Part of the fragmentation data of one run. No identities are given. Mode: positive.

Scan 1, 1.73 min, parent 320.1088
45.0361 33
45.0651 5
57.0703 14
69.0712 19
69.0954 5
79.0542 28
89.0242 6
89.0630 35
95.0838 20
95.1166 5
105.0695 100
133.0919 6
146.1166 24
147.0795 19
147.1146 7
167.0530 4
215.1230 10
298.8214 4

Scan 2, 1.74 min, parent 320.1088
45.0342 11
45.0503 6
89.0251 10
89.0591 7
105.0715 100
109.1003 19
123.0790 9
147.0775 22
196.1300 7
200.9237 4
204.0647 7
216.1052 12
257.7684 11
264.0922 5

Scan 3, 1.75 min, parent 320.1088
105.0688 100
135.0261 41
147.0758 26
147.1137 6
156.0239 5
185.8250 5
286.1011 11

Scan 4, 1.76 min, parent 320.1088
57.0707 42
72.1009 8
77.0430 13
77.1041 3
91.0506 31
91.0987 5
102.1343 3
105.0701 100
123.1155 32
133.1036 19
196.0441 12
228.2099 3
264.1657 6

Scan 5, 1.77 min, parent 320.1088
45.0339 27
105.0693 100
105.1390 4
147.0806 46
147.1807 6
295.8954 4

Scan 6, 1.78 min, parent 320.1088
40.0496 4
44.0472 39
45.0333 22
79.0490 31
105.0721 100
152.0494 4
197.1026 13
228.2234 6
313.8801 6

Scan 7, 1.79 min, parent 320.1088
42.9342 3
74.0594 33
74.0997 6
89.0605 18
105.0698 100
147.0734 14
147.1143 3
263.0534 3

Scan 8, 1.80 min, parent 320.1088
79.9017 4
81.0659 24
86.0994 17
89.0614 15
105.0669 100
105.1346 4
122.0971 29
147.0893 22
152.0576 26
152.1031 5
179.0983 12
275.1114 31
275.2648 3

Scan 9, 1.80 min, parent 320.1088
71.0885 36
74.0609 42
89.0579 45
105.0705 100
202.0376 4
239.0297 6
263.3214 8

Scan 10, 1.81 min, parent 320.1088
58.0782 5
73.0607 25
91.0551 3
105.0707 100
133.1015 57
147.0798 7
220.1251 4
250.2156 3
257.2218 28

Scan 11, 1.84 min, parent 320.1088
57.0734 36
84.0436 14
84.0809 4
105.0710 100
121.1014 24
137.0596 14
147.0810 16
147.1114 6
225.1226 22
248.2952 5

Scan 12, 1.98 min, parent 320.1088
84.0427 23
89.0606 100
102.0935 32
103.0349 19
103.0518 14
207.9272 5
217.0762 18
228.0742 24
228.1202 8
284.2009 6

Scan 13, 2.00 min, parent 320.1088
89.0613 20
105.0669 100
124.0512 14
147.0813 17
199.1419 12
199.1934 3
234.0718 6
246.7980 4

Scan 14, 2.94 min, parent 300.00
89.0578 100
124.1099 10
144.0958 22
169.9521 28
227.1751 24
227.2281 6

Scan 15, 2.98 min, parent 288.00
103.0539 13
144.1030 100
145.1085 99
146.1070 8
146.1472 3
158.1066 7
229.1553 11

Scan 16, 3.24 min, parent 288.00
72.0808 100
119.0836 20
245.0659 3
252.1887 35

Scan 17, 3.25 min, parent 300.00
125.3489 28
238.2467 100
240.2285 78

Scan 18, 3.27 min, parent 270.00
55.0510 26
67.0532 13
79.0540 100
93.0675 50
93.0986 12
95.0862 66
107.0817 61
109.0977 44
109.1332 6
208.2017 53
210.1855 46

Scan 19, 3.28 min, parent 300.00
147.1232 37
238.2458 100
240.2288 93
240.2997 12

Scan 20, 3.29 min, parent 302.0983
72.0811 47
86.0956 100
129.1060 46
185.1653 16
185.2044 6
185.8800 4

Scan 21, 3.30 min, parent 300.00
44.0584 36
109.0948 27
127.0814 22
238.2484 86
238.9049 28
238.9618 8
240.2306 100
282.2481 34

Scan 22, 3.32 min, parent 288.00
60.0468 37
60.0657 12
72.0819 100
109.1019 41
109.1360 10
252.1791 8

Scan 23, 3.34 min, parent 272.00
42.9290 22
44.0468 25
44.0679 8
67.0509 29
69.0700 25
70.0681 19
95.0891 100
107.0826 57
138.0913 29
212.1963 24
212.2254 16
227.1825 18
234.1811 76
234.2526 9
236.2018 14
254.2039 38
254.2384 17

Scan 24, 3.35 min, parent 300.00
83.0486 12
95.0860 10
98.9788 11
109.0632 7
115.0797 65
123.1204 39
123.1545 9
133.0875 10
184.0902 8
210.2248 8
238.2615 92
238.7540 6
239.0304 9
239.0724 11
239.2661 33
240.2298 100
253.2391 9
264.2250 16
264.2556 12
264.3017 5
282.2590 51
297.1385 5

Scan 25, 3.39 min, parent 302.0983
45.0339 48
60.0413 59
69.0674 22
72.0815 94
123.0764 51
123.1248 10
135.1193 26
136.0770 42
136.1169 10
141.0843 100
141.1861 9
148.9273 10
175.1489 38
239.2528 37
266.2172 94
266.3153 14
267.0110 10
296.8739 11

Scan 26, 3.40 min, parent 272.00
55.0525 45
67.0531 45
70.0670 89
79.0550 37
79.0813 15
81.0636 28
83.0864 100
84.0023 5
95.0840 36
95.1242 9
97.0690 29
110.1003 14
177.1606 31
180.1287 30
181.9221 6
212.2014 34
212.8087 16
220.8327 7
236.2002 19
254.2064 37
254.2521 7
257.8185 6

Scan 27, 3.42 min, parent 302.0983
44.0486 46
44.0694 10
55.0530 46
57.0323 57
67.0534 41
69.9142 7
85.0248 44
109.0976 52
130.1374 17
254.2664 26
266.2499 54
272.7227 7
284.2572 100
285.2620 5
290.6863 5

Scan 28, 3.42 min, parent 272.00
43.0162 24
53.0384 12
55.0610 21
57.0317 39
60.0442 34
65.0390 12
67.0548 22
81.0700 100
82.0619 18
84.0820 15
91.0526 20
95.0829 83
107.0835 20
109.1030 14
119.0889 18
123.0835 24
135.0768 13
154.1199 30
198.1431 11
201.1691 13
210.2084 37
236.1927 13

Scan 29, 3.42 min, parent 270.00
43.0154 38
43.0559 6
79.0522 42
81.0655 52
91.0494 21
93.0424 49
93.0658 43
95.0911 8
97.1023 9
98.0566 100
98.1155 9
109.0561 10
111.0798 18
119.0839 31
157.0952 28
182.1887 15
182.2349 5
252.1820 56

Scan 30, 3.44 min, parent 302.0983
50.9609 10
69.0713 30
72.0827 73
84.0516 48
95.0854 76
100.1101 28
108.0742 20
109.0997 88
110.0933 39
110.1409 7
129.0925 17
138.1265 30
138.1595 9
143.1156 32
147.1194 10
200.1558 62
222.2126 20
242.2279 14
266.2349 100
284.2601 95
284.9655 8

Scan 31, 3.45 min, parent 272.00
44.0481 43
45.0342 23
55.0564 69
67.0552 100
71.0483 92
79.0535 45
81.0711 68
85.0647 81
85.1211 10
95.0907 10
107.0779 71
109.0986 53
121.1029 91
124.1105 29
128.8316 7
164.1273 10
166.1210 24
168.1403 22
180.1361 26
210.2269 18
213.0220 10
254.2060 66

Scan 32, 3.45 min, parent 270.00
43.0177 31
70.0620 10
73.0214 3
81.0715 100
93.0766 4
95.0802 25
95.1117 5
98.0981 10
105.0753 39
105.1220 9
106.0077 4
131.0837 10
133.0945 15

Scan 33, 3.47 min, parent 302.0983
55.0586 48
57.0347 73
57.0779 10
60.0491 31
69.0684 46
70.0634 21
79.0538 33
81.0691 100
81.1007 15
84.0888 32
93.0662 52
95.0887 48
135.1157 73
147.1136 29
191.1737 56
200.1669 17
248.2489 24
266.2441 14
284.2583 73
284.2981 31
284.9026 10
286.0238 14

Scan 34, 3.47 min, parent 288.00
57.0299 24
69.0670 49
69.0898 17
85.0264 100
85.9048 26
91.0591 55
225.2224 55
234.1902 46
251.8691 27

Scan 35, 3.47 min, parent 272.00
55.0526 47
58.0652 49
67.0552 95
70.0668 20
79.0519 52
81.0706 73
83.0823 27
85.0669 49
93.0708 41
94.0592 24
95.0839 100
97.0634 41
109.1085 20
119.0833 28
121.1006 22
131.0802 23
135.0747 20
190.1694 35
208.1665 35
210.2200 21
212.1970 81
254.1996 42

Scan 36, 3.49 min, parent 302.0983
55.0179 17
55.0543 35
55.0825 5
57.0324 37
58.0753 31
67.0551 58
95.0883 50
109.1031 41
119.0902 45
178.9154 6
210.1962 15
240.2528 29
241.0146 7
259.1001 5
266.2531 67
270.2398 16
278.1605 6
284.2564 100

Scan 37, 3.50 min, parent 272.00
44.0507 32
55.0548 67
57.0318 28
67.0555 97
69.0685 76
81.0692 58
93.0706 60
94.0746 16
95.0821 47
107.0795 22
109.0613 29
109.1003 46
121.0932 22
135.0803 28
135.1225 6
135.9473 5
137.0941 21
180.1490 10
210.2205 56
226.2059 26
236.1977 18
254.2096 100

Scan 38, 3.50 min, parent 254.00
44.0534 28
55.0541 21
79.0512 100
79.0945 7
83.0468 22
93.0711 88
95.0679 49
96.0804 16
107.0815 30
107.1101 8
109.1008 17
112.1164 23
149.1319 5
161.1410 10
178.1481 39
178.2286 5
218.1897 19
224.1675 4

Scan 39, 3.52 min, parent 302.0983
55.0555 47
57.0740 11
63.0043 44
67.0552 36
73.0630 24
99.1170 27
105.0699 12
124.1098 26
129.1006 13
161.0945 11
180.1709 4
240.2623 32
243.1718 15
243.2301 4
266.2025 51
266.2370 29
266.3103 6
284.2650 100
285.2415 4
286.0361 8

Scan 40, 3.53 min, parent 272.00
44.0464 36
55.0510 27
67.0550 57
71.0467 29
77.0390 16
83.0836 36
85.0604 12
95.0867 100
95.8723 9
105.0745 10
109.1010 9
121.0646 20
124.1091 13
135.1167 9
145.1017 20
154.1196 23
177.1319 9
180.1306 8
211.0569 10
212.2033 22
236.2000 30
254.2168 18

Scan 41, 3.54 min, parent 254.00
55.0555 19
56.0504 16
61.0287 17
67.0553 14
71.0540 9
79.0534 100
79.1124 4
83.0506 14
87.0407 7
91.0511 25
93.0696 50
95.0428 6
105.0698 11
107.0834 23
119.0811 10
133.1004 15
135.1105 12
159.1175 9
171.1138 5
178.1538 4
212.1659 3
218.1919 9

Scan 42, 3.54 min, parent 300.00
44.0205 10
55.0544 26
57.0698 11
70.0703 6
72.0769 12
81.0742 12
85.0324 8
85.0672 5
93.0699 3
98.0965 20
108.0808 12
119.0801 7
133.1032 6
147.1128 6
212.2011 8
238.2525 47
238.9655 4
240.2369 9
256.2288 26
264.2322 10
265.2454 6
282.2486 100

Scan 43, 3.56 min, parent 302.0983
60.0419 20
70.0594 14
83.0791 5
107.0802 4
109.0934 15
123.1155 9
129.1038 9
135.1185 3
154.1491 15
178.8747 2
231.1975 9
257.2299 14
266.2483 21
284.2548 100
299.8349 4

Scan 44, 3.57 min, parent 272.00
55.0524 82
67.0564 100
80.0504 36
81.0709 73
93.0692 24
95.0846 94
96.0759 58
98.0943 65
109.0993 29
112.1257 16
113.0586 27
119.0878 33
121.1021 69
133.0964 33
139.1067 50
139.1381 17
140.1064 16
195.1362 22
195.1709 34
212.1927 32
254.2080 97
255.0391 21

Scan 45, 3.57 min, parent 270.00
43.0526 42
55.0181 31
55.0557 34
58.0620 36
67.0532 29
69.0687 42
81.0600 36
83.0836 20
91.0492 24
93.0696 76
95.0855 87
98.0617 24
117.0601 18
119.0870 39
133.0931 33
136.0820 24
149.0938 32
157.0980 16
173.1274 13
200.1157 14
208.2000 16
252.1926 100

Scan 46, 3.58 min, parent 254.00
43.0184 55
55.0534 21
56.0510 18
60.0461 18
67.0544 61
79.0549 92
81.0708 68
86.0598 53
87.0453 76
91.0558 67
93.0716 76
95.0883 42
107.0847 93
119.0854 26
121.0998 64
133.1045 31
135.0773 30
135.1171 50
136.1106 24
147.1126 39
159.1100 22
178.1632 100

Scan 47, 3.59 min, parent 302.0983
67.0523 32
69.0613 5
71.0484 53
71.0922 5
80.0539 14
81.0687 22
83.0853 15
85.0277 47
91.0586 10
95.0916 22
97.1022 22
107.0847 13
121.0965 20
125.0626 15
125.0947 4
135.1116 33
218.2440 9
226.2235 16
236.2292 21
266.2463 50
284.2600 100
285.0848 4

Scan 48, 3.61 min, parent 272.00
67.0543 17
78.0379 27
81.0712 56
83.0848 59
91.0497 12
93.0675 58
95.0826 75
96.0879 36
98.0580 32
107.0862 36
107.1266 10
109.0982 38
119.0810 90
121.0986 58
123.0775 12
137.0864 100
145.0912 12
179.9374 7
198.1892 16
212.2000 21
236.1987 58
254.2017 11

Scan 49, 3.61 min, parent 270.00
41.0389 34
53.0373 46
55.0557 80
67.0550 26
71.0541 47
77.0348 15
79.0538 17
81.0688 42
83.0831 26
91.0581 47
93.0687 37
105.0699 100
107.0834 24
119.0864 33
126.0926 49
130.0782 27
131.0860 33
133.0943 25
145.0973 17
159.1146 24
210.1410 30
224.1930 20

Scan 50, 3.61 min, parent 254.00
55.0548 82
56.0471 13
57.0330 15
61.0274 23
67.0532 100
69.0352 14
77.0370 41
79.0544 44
81.0704 68
84.0729 19
91.0528 33
93.0693 72
95.0830 22
108.0858 16
111.0778 21
117.0772 23
121.1030 39
130.0767 24
131.0857 12
135.1126 17
212.1586 11
218.1903 23

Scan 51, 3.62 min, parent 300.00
95.0869 15
97.0939 8
98.0906 9
107.0913 3
112.1165 7
135.1101 6
145.0858 13
149.1272 3
151.1073 5
159.1180 4
182.1523 5
228.9488 3
238.2471 29
240.2295 3
254.2846 8
256.2183 13
264.2303 17
281.2299 5
282.2389 100
283.0777 4
283.2592 2
285.1865 7

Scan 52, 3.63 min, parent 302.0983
55.0542 15
56.0512 34
81.0678 54
81.1135 5
84.0800 13
87.0406 31
95.0873 25
98.0910 30
109.0951 6
124.1087 3
170.1474 19
200.1591 33
200.2511 3
210.2207 23
240.2207 7
242.2356 3
254.2457 22
256.9034 3
266.2415 39
267.3086 4
284.2562 100

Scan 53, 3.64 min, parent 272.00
57.0329 57
57.0723 23
67.0500 18
70.0660 23
74.0574 30
77.0402 19
80.0563 33
85.0291 100
86.0977 35
91.0553 37
93.0707 40
95.0826 68
98.0596 30
107.0904 47
121.0994 41
123.1195 58
133.1026 46
148.0996 24
174.1266 28
210.2182 17
236.2002 52
254.2097 93

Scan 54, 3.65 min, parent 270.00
44.0561 13
61.0300 14
67.0546 21
69.0734 20
79.0550 11
84.0790 19
87.0416 14
96.0775 37
117.0653 53
119.0801 9
129.0741 8
130.0783 15
131.0847 42
133.1003 14
136.1062 7
138.1174 7
140.1002 20
157.0906 17
168.1315 36
171.1179 17
183.1050 22
252.1902 100

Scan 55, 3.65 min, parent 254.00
55.0539 43
60.0492 22
67.0532 42
69.0312 36
77.0414 32
79.0550 71
82.0661 18
83.0748 22
91.0558 100
93.0710 70
103.0513 20
105.0667 36
106.0642 21
107.0886 18
109.1003 30
119.0910 18
131.0835 23
135.1169 21
145.0981 22
146.1156 21
178.1584 20
218.1864 28

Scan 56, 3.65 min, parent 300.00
44.0532 8
55.0526 14
57.0324 5
69.0692 12
85.0209 13
94.0589 4
98.0928 25
109.0983 4
125.0875 6
138.0876 13
156.0987 5
187.1531 5
226.2109 6
238.1864 14
238.2561 16
256.2315 17
264.2247 21
270.2374 12
279.7253 4
282.2404 100
282.3134 18
283.2403 14

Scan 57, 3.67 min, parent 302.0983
43.0161 24
43.0384 5
60.0416 49
81.0693 14
91.0511 34
93.0691 13
93.0938 5
95.0841 26
98.0955 100
109.0981 33
111.0726 9
135.1107 25
141.0829 5
164.0898 4
179.1549 23
198.1919 19
254.2390 12
266.2480 55
266.3327 9
267.9235 4
284.2551 90
286.7457 5

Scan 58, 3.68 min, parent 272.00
44.0503 19
55.0524 51
68.0568 42
79.0594 26
81.0699 100
85.0632 35
85.1152 5
95.0861 4
97.0574 28
97.0775 10
123.0768 19
133.1063 12
137.0827 12
137.1147 25
137.1498 6
192.1393 25
198.1588 11
215.1565 15
254.2065 25

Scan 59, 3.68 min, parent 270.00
55.0525 55
57.0318 28
67.0520 29
69.0672 19
70.0667 27
87.0423 34
91.0522 28
96.0794 31
97.0651 30
98.0548 33
105.0683 100
107.0801 38
109.0984 27
110.0920 26
115.0496 21
117.0677 34
131.0804 37
139.0635 23
143.0823 37
157.0974 21
166.1233 31
252.1894 41

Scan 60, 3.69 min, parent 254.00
56.0514 12
65.0421 18
67.0546 58
71.0482 12
79.0559 100
81.0707 24
84.0815 18
91.0553 56
93.0700 29
95.0853 60
105.0709 17
107.0861 23
115.0539 12
119.0854 20
131.0826 13
135.1193 19
147.1172 16
163.1526 12
194.1543 11
212.1606 23
218.1931 14
236.1958 14

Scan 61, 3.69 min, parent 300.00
55.0556 7
79.0471 7
81.0717 11
95.0814 20
95.1086 6
98.0964 9
135.1095 6
141.9839 2
168.1382 11
238.2522 9
238.2924 3
242.2028 4
246.2204 11
256.2237 53
264.2391 10
281.2366 8
282.2437 100
283.2784 4
297.2623 6
297.9131 2

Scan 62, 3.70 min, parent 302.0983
60.0434 20
70.0573 4
72.0800 25
72.1016 8
75.0412 37
79.0492 15
84.0799 17
85.0286 21
89.0702 12
95.0864 10
107.0807 17
114.0935 5
119.0361 3
147.1185 8
164.8498 4
165.1704 25
236.2324 5
266.2516 55
284.2595 100

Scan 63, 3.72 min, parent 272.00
44.0515 38
55.0547 100
56.0392 7
67.0521 15
69.0696 59
79.0542 12
85.0642 55
86.0967 26
93.0653 58
95.0849 8
97.0660 49
98.0967 10
109.0459 26
109.0979 17
111.0826 21
121.1000 45
131.0884 16
177.1701 16
180.1313 8
210.9737 12
253.2373 10

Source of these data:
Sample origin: Colostethus imbricolus
Mass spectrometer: 6520 Quadrupole Time-of-Flight LC/MS
Study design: Skin extracts of the poison frog Colostethus imbricolus were analysed by LC-QTOF on an SB-CN column to test for tetrodotoxin (TTX) and its analogues, using a TTX standard as reference. Runs cover pooled skins, arm and leg sections of one frog, and TTX standards with two gradient methods.
Method: 20 min gradient
Material: skin
Title: Colostethus imbricolus - SBCN column
